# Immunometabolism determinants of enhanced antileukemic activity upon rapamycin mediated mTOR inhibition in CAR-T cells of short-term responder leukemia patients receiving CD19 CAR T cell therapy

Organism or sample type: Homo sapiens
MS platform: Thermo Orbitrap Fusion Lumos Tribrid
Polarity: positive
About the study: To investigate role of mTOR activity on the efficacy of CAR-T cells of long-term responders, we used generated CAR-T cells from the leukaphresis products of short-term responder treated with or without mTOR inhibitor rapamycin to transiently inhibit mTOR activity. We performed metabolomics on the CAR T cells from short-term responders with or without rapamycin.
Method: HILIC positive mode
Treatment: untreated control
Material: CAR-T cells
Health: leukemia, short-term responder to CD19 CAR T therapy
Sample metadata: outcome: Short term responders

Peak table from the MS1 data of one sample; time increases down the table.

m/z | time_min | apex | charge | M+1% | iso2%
339.289 | 2.96 | 1.4e5 | - | - | -
750.407 | 2.96 | 1.2e5 | - | - | -
103.955 | 2.98 | 1.1e6 | - | - | -
81.045 | 2.98 | 6.8e5 | - | - | -
766.560 | 2.98 | 3.2e5 | - | - | -
144.988 | 2.99 | 3.5e5 | - | - | -
316.321 | 2.99 | 2.0e5 | - | - | -
100.076 | 3.00 | 7.3e5 | - | - | -
575.503 | 3.00 | 1.6e5 | - | - | -
792.553 | 3.00 | 1.5e5 | - | - | -
139.123 | 3.01 | 6.6e5 | - | - | -
247.094 | 3.01 | 5.6e5 | - | - | -
768.553 | 3.01 | 5.5e5 | - | - | -
579.526 | 3.01 | 1.9e5 | - | - | -
794.567 | 3.01 | 1.3e5 | - | - | -
767.563 | 3.02 | 1.6e5 | - | - | -
105.954 | 3.03 | 6.2e5 | - | - | -
102.131 | 3.04 | 6.2e5 | - | - | -
102.121 | 3.04 | 1.4e5 | - | - | -
144.989 | 3.05 | 4.7e5 | - | - | -
578.522 | 3.06 | 6.7e5 | - | - | -
144.975 | 3.06 | 2.4e5 | - | - | -
146.973 | 3.06 | 1.3e5 | - | - | -
97.076 | 3.07 | 6.5e5 | - | - | -
702.213 | 3.07 | 1.3e5 | - | - | -
549.488 | 3.08 | 1.5e5 | - | - | -
308.186 | 3.09 | 1.3e5 | - | - | -
121.966 | 3.11 | 1.3e6 | - | - | -
81.045 | 3.11 | 7.7e5 | - | - | -
100.076 | 3.11 | 7.0e5 | - | - | -
769.556 | 3.11 | 2.8e5 | - | - | -
787.668 | 3.12 | 2.0e5 | - | - | -
288.290 | 3.13 | 4.8e5 | 1 | 23 | -
178.071 | 3.14 | 2.5e5 | - | - | -
102.122 | 3.14 | 1.5e5 | - | - | -
339.185 | 3.16 | 2.6e5 | - | - | -
154.086 | 3.16 | 1.3e5 | - | - | -
175.087 | 3.16 | 1.4e5 | - | - | -
100.076 | 3.17 | 7.9e5 | - | - | -
293.222 | 3.17 | 1.4e5 | - | - | -
